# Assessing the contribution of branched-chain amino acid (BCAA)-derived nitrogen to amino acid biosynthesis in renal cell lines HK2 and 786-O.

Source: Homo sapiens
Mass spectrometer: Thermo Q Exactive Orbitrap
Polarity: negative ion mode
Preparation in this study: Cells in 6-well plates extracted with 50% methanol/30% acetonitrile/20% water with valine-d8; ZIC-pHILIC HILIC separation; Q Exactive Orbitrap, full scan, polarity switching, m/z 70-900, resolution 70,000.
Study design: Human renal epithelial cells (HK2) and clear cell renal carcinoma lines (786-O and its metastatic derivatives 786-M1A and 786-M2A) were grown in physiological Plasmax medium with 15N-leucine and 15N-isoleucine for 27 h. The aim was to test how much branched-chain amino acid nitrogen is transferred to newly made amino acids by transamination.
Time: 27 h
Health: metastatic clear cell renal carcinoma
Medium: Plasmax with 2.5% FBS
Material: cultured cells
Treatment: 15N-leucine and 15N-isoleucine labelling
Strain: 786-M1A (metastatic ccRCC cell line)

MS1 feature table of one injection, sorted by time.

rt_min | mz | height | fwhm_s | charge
10.87 | 103.999 | 7.3e5 | 50 | -
10.87 | 302.061 | 3.1e5 | 18 | -
10.87 | 205.832 | 1.3e5 | 55 | -
10.87 | 149.096 | 1.3e5 | 84 | -
10.87 | 215.092 | 8.0e4 | 10 | -
10.87 | 324.043 | 7.0e4 | 15 | -
10.87 | 121.065 | 5.7e4 | 14 | -
10.89 | 89.037 | 7.1e5 | 6 | -
10.89 | 203.834 | 1.4e5 | 55 | -
10.89 | 99.925 | 1.2e5 | 60 | -
10.89 | 93.019 | 1.0e5 | 13 | -
10.89 | 116.035 | 9.7e4 | 70 | -
10.89 | 216.830 | 9.2e4 | 51 | -
10.89 | 142.050 | 8.5e4 | 43 | -
10.89 | 345.028 | 8.2e4 | 18 | -
10.89 | 117.055 | 7.1e4 | 79 | -
10.89 | 281.248 | 6.6e4 | 48 | -
10.89 | 217.082 | 5.9e4 | 25 | -
10.89 | 370.064 | 5.1e4 | 9 | -
10.91 | 143.975 | 1.2e5 | 10 | -
10.91 | 307.114 | 6.8e4 | 9 | -
10.91 | 479.063 | 6.7e4 | 9 | -
10.91 | 484.075 | 6.0e4 | 13 | -
10.91 | 371.065 | 5.4e4 | 11 | -
10.91 | 131.071 | 5.0e4 | 13 | -
10.93 | 132.024 | 5.1e5 | 6 | -
10.93 | 155.009 | 4.3e5 | 13 | -
10.93 | 115.920 | 3.7e5 | 13 | -
10.93 | 130.051 | 3.6e5 | 14 | -
10.93 | 383.972 | 3.5e5 | 16 | -
10.93 | 187.987 | 2.3e5 | 14 | -
10.93 | 132.021 | 1.5e5 | 9 | -
10.93 | 474.145 | 1.3e5 | 16 | -
10.93 | 442.068 | 1.2e5 | 8 | -
10.93 | 483.077 | 1.1e5 | 9 | -
10.93 | 111.008 | 1.1e5 | 9 | -
10.93 | 331.013 | 1.1e5 | 11 | -
10.93 | 265.067 | 1.0e5 | 9 | -
10.93 | 219.164 | 9.2e4 | 73 | -
10.93 | 96.960 | 8.5e4 | 14 | -
10.93 | 132.071 | 8.3e4 | 13 | -
10.93 | 216.012 | 8.2e4 | 11 | -
10.93 | 113.060 | 8.2e4 | 9 | -
10.93 | 443.065 | 8.2e4 | 6 | -
10.93 | 329.107 | 7.6e4 | 10 | -
10.93 | 456.084 | 7.4e4 | 11 | -
10.93 | 461.095 | 7.4e4 | 11 | -
10.93 | 176.817 | 7.4e4 | 8 | -
10.93 | 232.951 | 6.3e4 | 8 | -
10.93 | 156.030 | 5.9e4 | 10 | -
10.93 | 365.961 | 5.2e4 | 6 | -
10.95 | 121.029 | 9.4e5 | 48 | -
10.95 | 89.037 | 8.4e5 | 8 | -
10.95 | 114.019 | 8.2e5 | 15 | -
10.95 | 288.046 | 7.9e5 | 13 | 1
10.95 | 147.029 | 7.0e5 | 23 | -
10.95 | 191.019 | 6.2e5 | 34 | -
10.95 | 134.034 | 6.1e5 | 15 | -
10.95 | 132.025 | 5.8e5 | 10 | -
10.95 | 132.035 | 5.3e5 | 13 | -
10.95 | 132.014 | 3.5e5 | 9 | -
10.95 | 231.955 | 2.8e5 | 10 | -
10.95 | 132.024 | 2.6e5 | 11 | -
10.95 | 160.061 | 2.2e5 | 13 | -
10.95 | 173.008 | 1.7e5 | 9 | -
10.95 | 116.079 | 1.6e5 | 81 | -
10.95 | 309.031 | 1.5e5 | 10 | -
10.95 | 133.022 | 1.5e5 | 15 | -
10.95 | 132.038 | 1.4e5 | 13 | -
10.95 | 133.023 | 1.4e5 | 10 | -
10.95 | 172.025 | 1.3e5 | 16 | -
10.95 | 384.970 | 1.3e5 | 15 | 1
10.95 | 131.987 | 1.1e5 | 5 | -
10.95 | 132.040 | 1.0e5 | 10 | -
10.95 | 242.103 | 1.0e5 | 18 | -
10.95 | 272.053 | 1.0e5 | 11 | -
10.95 | 133.011 | 9.5e4 | 6 | -
10.95 | 155.107 | 7.1e4 | 49 | -
10.95 | 304.114 | 6.4e4 | 9 | -
10.97 | 305.995 | 5.4e5 | 16 | -
10.97 | 382.549 | 1.4e5 | 18 | 2
10.97 | 185.154 | 1.2e5 | 92 | -
10.97 | 141.092 | 1.1e5 | 88 | -
10.97 | 132.072 | 8.4e4 | 11 | -
10.97 | 464.049 | 8.4e4 | 8 | -
10.97 | 131.989 | 8.1e4 | 10 | -
10.97 | 127.040 | 7.3e4 | 44 | -
10.97 | 307.125 | 6.9e4 | 11 | -
10.97 | 133.044 | 6.9e4 | 9 | -
10.97 | 256.236 | 6.7e4 | 19 | -
10.97 | 188.984 | 6.5e4 | 10 | -
11.00 | 121.040 | 4.4e5 | 41 | -
11.00 | 196.070 | 1.4e5 | 11 | -
11.00 | 323.046 | 1.3e5 | 15 | -
11.00 | 221.149 | 9.8e4 | 39 | -
11.00 | 126.905 | 9.1e4 | 39 | -
11.00 | 468.128 | 8.7e4 | 13 | -
11.00 | 332.009 | 7.1e4 | 11 | -
11.00 | 478.065 | 6.4e4 | 13 | -
11.00 | 310.028 | 5.9e4 | 11 | -
